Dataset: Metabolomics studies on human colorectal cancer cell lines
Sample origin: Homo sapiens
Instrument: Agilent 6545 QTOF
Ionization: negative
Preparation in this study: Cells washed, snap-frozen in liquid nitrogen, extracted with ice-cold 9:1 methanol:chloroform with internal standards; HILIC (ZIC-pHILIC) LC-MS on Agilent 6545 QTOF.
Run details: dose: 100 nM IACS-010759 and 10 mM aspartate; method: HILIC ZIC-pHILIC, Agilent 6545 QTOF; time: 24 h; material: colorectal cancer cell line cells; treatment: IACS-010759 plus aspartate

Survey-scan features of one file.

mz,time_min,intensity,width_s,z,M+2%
139.999,9.81,1.9e3,97,-,-
134.047,9.83,1.9e3,26,-,-
345.000,9.84,3.7e3,56,-,-
130.064,9.85,7.1e3,30,-,-
165.001,9.85,1.9e3,22,-,-
164.034,9.86,3.4e3,30,-,-
344.062,9.86,2.1e3,18,-,-
247.453,9.88,3.0e3,14,-,-
245.004,9.89,2.8e3,163,-,-
562.900,9.90,3.6e3,5,-,-
416.111,9.90,3.2e3,6,-,-
253.017,9.92,2.1e3,11,-,-
352.098,9.93,7.7e3,14,-,-
281.003,9.93,3.6e3,54,-,-
494.994,9.93,2.8e3,26,-,-
411.089,9.93,1.9e3,46,-,-
108.020,9.94,2.1e3,49,-,-
168.015,9.96,6.7e3,14,-,-
79.969,9.98,3.5e3,34,-,-
498.979,9.98,2.1e3,10,-,-
339.982,10.01,2.3e3,28,-,-
1087.019,10.01,1.9e3,30,-,-
79.958,10.02,7.3e3,36,-,-
283.284,10.02,2.0e3,21,-,-
167.021,10.04,8.6e3,28,-,-
120.053,10.04,5.0e3,20,-,-
167.036,10.04,4.1e3,24,-,-
258.941,10.04,2.9e3,70,-,-
471.966,10.04,2.9e3,13,-,-
444.996,10.06,3.5e3,23,-,-
373.083,10.06,2.5e3,20,-,-
106.981,10.06,2.1e3,9,-,-
560.900,10.07,7.1e3,7,-,-
416.112,10.08,2.6e3,9,-,-
339.222,10.08,2.2e3,11,-,-
293.197,10.08,2.0e3,74,-,-
168.017,10.10,6.5e3,31,-,-
344.043,10.10,3.4e3,3,-,-
436.110,10.11,2.8e3,10,-,-
295.003,10.12,1.9e3,15,-,-
469.945,10.13,3.1e3,332,-,-
191.017,10.13,2.3e3,106,-,-
146.060,10.13,2.0e3,18,-,-
138.019,10.13,2.0e3,18,-,-
141.924,10.13,1.9e3,8,-,-
181.066,10.15,8.2e3,28,-,-
191.076,10.19,2.5e3,34,-,-
250.976,10.22,1.9e3,18,-,-
247.455,10.23,2.9e3,16,-,-
227.092,10.23,2.5e3,70,-,-
560.900,10.30,6.6e3,7,-,-
326.030,10.30,2.5e3,30,-,-
168.030,10.30,2.3e3,7,-,-
182.053,10.30,2.2e3,30,-,-
471.966,10.31,2.6e3,14,-,-
251.035,10.31,1.9e3,11,-,-
141.924,10.31,1.9e3,20,-,-
379.929,10.31,1.9e3,14,-,-
195.005,10.31,1.9e3,12,-,-
180.050,10.32,2.2e3,57,-,-
138.001,10.32,2.2e3,14,-,-
196.045,10.33,7.4e3,28,-,-
138.942,10.33,1.9e3,49,-,-
345.002,10.34,3.0e3,9,-,-
295.003,10.34,2.2e3,18,-,-
344.063,10.34,2.0e3,24,-,-
418.099,10.35,3.3e3,17,-,-
127.026,10.35,2.0e3,8,-,-
339.221,10.38,2.3e3,55,-,-
526.040,10.39,2.1e3,61,-,-
336.898,10.40,2.5e3,139,-,-
283.284,10.42,1.9e3,25,-,-
120.053,10.43,4.2e3,7,-,-
488.962,10.43,2.0e3,120,-,-
438.965,10.44,2.1e3,137,-,-
297.173,10.44,1.9e3,9,-,-
353.098,10.46,2.3e3,4,-,-
560.900,10.47,7.1e3,20,-,-
373.104,10.48,1.9e3,22,-,-
180.034,10.50,5.3e3,57,-,-
253.018,10.51,2.4e3,51,-,-
250.978,10.51,2.3e3,7,-,-
344.041,10.55,4.2e3,47,-,-
281.003,10.57,3.6e3,11,-,-
544.993,10.58,2.3e3,7,-,-
138.019,10.58,2.1e3,36,-,-
599.154,10.58,2.1e3,39,-,-
280.903,10.59,2.1e3,124,-,-
411.090,10.61,2.1e3,30,-,-
320.895,10.61,2.0e3,110,-,-
87.008,10.63,1.9e3,14,-,-
352.098,10.64,8.7e3,13,1,-
188.052,10.64,2.6e3,97,-,-
138.001,10.65,2.7e3,18,-,-
258.940,10.65,2.7e3,107,-,-
391.092,10.65,2.4e3,24,-,-
189.037,10.65,2.3e3,9,-,-
265.148,10.66,1.9e3,84,-,-
388.968,10.68,2.0e3,97,-,-
416.111,10.69,3.6e3,40,-,-
98.025,10.72,3.6e3,18,-,-
444.997,10.72,3.3e3,6,-,-
116.049,10.72,2.3e3,32,-,-
138.942,10.73,2.3e3,70,-,-
418.099,10.74,3.9e3,19,-,-
74.025,10.74,3.6e3,26,-,-
247.447,10.74,2.9e3,8,-,-
111.019,10.75,2.4e3,23,-,-
544.992,10.75,2.3e3,5,-,-
239.158,10.76,3.8e3,23,-,-
295.003,10.76,2.2e3,7,-,-
233.039,10.77,2.2e3,39,-,-
373.082,10.78,2.9e3,69,-,-
199.037,10.78,2.1e3,25,-,-
116.036,10.81,5.2e3,24,-,-
112.028,10.81,2.3e3,99,-,-
344.097,10.82,2.7e3,27,-,-
693.970,10.82,2.0e3,352,-,-
560.900,10.84,6.6e3,5,-,-
353.100,10.84,1.9e3,8,-,-
250.976,10.85,2.3e3,9,-,-
258.079,10.86,2.2e3,18,-,-
394.998,10.87,3.9e3,93,-,-
331.001,10.87,2.6e3,78,-,-
136.937,10.87,2.4e3,66,-,-
271.977,10.87,2.3e3,21,-,-
192.002,10.88,2.3e3,30,-,-
338.037,10.90,6.1e3,28,-,-
270.995,10.91,7.3e3,26,-,-
287.990,10.91,2.8e3,29,-,-
269.979,10.93,4.3e3,25,-,-
289.004,10.93,4.3e3,23,-,-
288.986,10.94,8.4e3,28,1,-
372.098,10.94,1.9e3,136,-,-
211.009,10.95,2.7e3,25,-,-
351.154,10.96,5.1e3,22,-,-
189.045,10.96,4.5e3,24,-,-
94.005,10.96,2.1e3,53,-,-
269.998,10.96,2.1e3,27,-,-
191.017,10.96,2.0e3,32,-,-
237.007,10.96,1.9e3,14,-,-
189.072,10.97,2.1e3,7,-,-
193.015,10.99,4.2e3,18,-,-
147.061,10.99,3.8e3,26,-,-
326.031,11.00,3.0e3,47,-,-
192.998,11.01,8.6e3,26,-,-
135.031,11.01,2.6e3,24,-,-
338.058,11.02,3.2e3,30,-,-
352.133,11.02,2.8e3,24,-,-
87.009,11.02,2.3e3,33,-,-
353.100,11.02,1.9e3,22,-,-
114.024,11.03,5.0e3,19,-,-
1005.013,11.03,2.0e3,21,-,-
92.026,11.03,1.9e3,100,-,-
211.026,11.03,1.9e3,13,-,-
232.924,11.04,3.1e3,61,-,-
272.981,11.04,2.1e3,6,-,-
102.056,11.05,3.1e3,25,-,-
416.111,11.05,2.7e3,7,-,-
271.975,11.05,2.5e3,13,-,-
90.027,11.06,7.5e3,28,-,-
147.046,11.06,7.4e3,26,-,-
90.040,11.06,3.6e3,25,-,-
281.003,11.06,3.4e3,92,-,-
133.031,11.06,2.9e3,20,-,-
295.003,11.06,2.4e3,43,-,-
1108.042,11.06,2.1e3,22,-,-
221.030,11.08,4.3e3,10,-,-
114.037,11.08,2.5e3,28,-,-
204.064,11.09,3.3e3,29,-,-
198.971,11.09,2.3e3,77,-,-
189.076,11.10,3.4e3,28,-,-
562.900,11.10,3.0e3,5,-,-
223.039,11.11,2.8e3,20,-,-
352.097,11.12,7.2e3,12,-,-
320.011,11.12,2.3e3,25,-,-
272.977,11.12,2.0e3,11,-,-
245.004,11.13,2.6e3,76,-,-
436.110,11.13,2.1e3,30,-,-
147.028,11.14,2.5e3,15,-,-
471.966,11.17,1.9e3,26,-,-
226.083,11.18,3.0e3,20,-,-
138.001,11.19,2.3e3,40,-,-
380.999,11.19,2.0e3,15,-,-
344.061,11.19,1.9e3,7,-,-
173.957,11.21,1.9e3,40,-,-
352.097,11.22,7.2e3,7,-,-
416.111,11.26,2.9e3,9,-,-
96.978,11.28,2.9e3,74,-,-
235.007,11.29,3.4e3,116,-,-
544.992,11.31,2.3e3,8,-,-
235.034,11.32,2.2e3,7,-,-
494.992,11.34,2.7e3,5,-,-
250.976,11.35,2.1e3,8,-,-
444.996,11.37,3.1e3,6,-,-
373.082,11.38,2.3e3,28,-,-
235.972,11.41,1.9e3,42,-,-
418.099,11.43,2.9e3,19,-,-
235.038,11.43,2.8e3,24,-,-
84.009,11.43,2.1e3,139,-,-
